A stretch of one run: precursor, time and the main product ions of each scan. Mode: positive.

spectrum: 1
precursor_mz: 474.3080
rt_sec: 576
peaks:
  174.038: 3
  250.066: 50
  251.056: 7
  306.129: 70
  307.123: 16
  362.189: 100
  363.188: 30
  364.191: 3
  418.250: 9
  419.248: 4

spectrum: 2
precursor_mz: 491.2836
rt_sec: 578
peaks:
  250.066: 9
  267.029: 26
  306.128: 40
  307.124: 8
  323.091: 29
  362.190: 100
  363.188: 36
  379.152: 15
  418.250: 41
  419.252: 10

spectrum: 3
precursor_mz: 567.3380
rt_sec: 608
peaks:
  142.085: 8
  157.108: 31
  219.179: 23
  236.127: 4
  251.149: 24
  307.209: 31
  363.270: 100
  364.273: 13
  511.266: 7
  513.378: 7

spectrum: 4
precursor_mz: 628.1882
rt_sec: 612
peaks:
  219.107: 37
  219.178: 29
  223.069: 41
  225.050: 23
  275.167: 27
  281.054: 25
  285.013: 30
  299.065: 39
  355.071: 100
  356.072: 31

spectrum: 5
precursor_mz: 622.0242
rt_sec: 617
peaks:
  331.957: 3
  351.964: 2
  393.970: 4
  415.974: 3
  455.988: 4
  475.992: 3
  477.986: 6
  540.004: 15
  558.018: 4
  622.029: 100

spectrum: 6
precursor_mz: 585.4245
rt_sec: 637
peaks:
  163.117: 5
  219.178: 49
  220.182: 13
  249.129: 17
  267.140: 6
  305.193: 31
  306.197: 8
  323.207: 5
  455.292: 5
  585.429: 100

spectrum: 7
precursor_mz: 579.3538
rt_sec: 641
peaks:
  315.116: 7
  371.176: 5
  393.163: 45
  394.166: 13
  449.224: 100
  450.228: 32
  451.231: 5
  505.287: 84
  506.289: 26
  561.343: 6

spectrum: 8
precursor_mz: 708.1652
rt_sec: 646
peaks:
  223.068: 44
  299.067: 30
  300.065: 33
  301.063: 43
  355.069: 41
  356.071: 84
  357.070: 100
  358.070: 54
  361.028: 39
  708.167: 87

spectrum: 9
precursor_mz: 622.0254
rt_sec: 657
peaks:
  393.972: 4
  415.975: 3
  449.226: 5
  455.987: 4
  475.993: 4
  477.990: 9
  540.007: 18
  558.013: 5
  583.332: 4
  622.031: 100

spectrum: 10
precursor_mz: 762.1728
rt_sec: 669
peaks:
  223.069: 55
  281.056: 41
  299.065: 58
  355.071: 69
  400.986: 100
  401.984: 38
  415.037: 39
  418.995: 80
  475.002: 49
  489.054: 36

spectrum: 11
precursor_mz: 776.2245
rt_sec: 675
peaks:
  223.067: 22
  281.053: 23
  285.013: 23
  299.067: 29
  355.071: 100
  356.072: 27
  357.068: 21
  359.031: 31
  371.101: 16
  429.085: 22

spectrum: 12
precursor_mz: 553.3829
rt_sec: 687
peaks:
  263.201: 6
  312.180: 4
  313.183: 100
  314.187: 22
  315.188: 4
  553.387: 13

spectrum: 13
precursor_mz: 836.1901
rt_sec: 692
peaks:
  223.068: 34
  281.053: 35
  299.064: 41
  355.069: 100
  359.028: 38
  400.984: 54
  418.993: 39
  475.003: 76
  476.001: 32
  489.054: 31

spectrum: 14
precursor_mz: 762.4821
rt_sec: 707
peaks:
  223.069: 50
  225.049: 30
  267.005: 16
  281.056: 34
  285.014: 28
  299.065: 50
  355.073: 100
  356.073: 39
  357.070: 27
  359.033: 25

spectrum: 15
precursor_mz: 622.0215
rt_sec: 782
peaks:
  269.940: 3
  331.958: 5
  393.972: 6
  413.976: 5
  455.986: 5
  475.993: 6
  477.988: 9
  540.002: 18
  558.011: 6
  622.029: 100

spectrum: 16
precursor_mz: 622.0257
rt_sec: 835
peaks:
  289.947: 3
  331.958: 3
  393.973: 5
  415.973: 3
  455.987: 4
  475.992: 5
  477.988: 6
  540.004: 19
  558.018: 6
  622.031: 100

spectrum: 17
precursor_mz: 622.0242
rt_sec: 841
peaks:
  269.938: 2
  331.956: 3
  393.969: 5
  413.973: 3
  455.983: 3
  475.989: 3
  477.984: 9
  539.999: 17
  558.009: 6
  622.024: 100

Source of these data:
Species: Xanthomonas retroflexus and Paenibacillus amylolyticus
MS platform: microTOF LC
Sample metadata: medium: 50% tryptic soy agar; extract: pooled methanol, butanol and ethyl acetate; time: 24 h; treatment: co-culture interaction zone
Study: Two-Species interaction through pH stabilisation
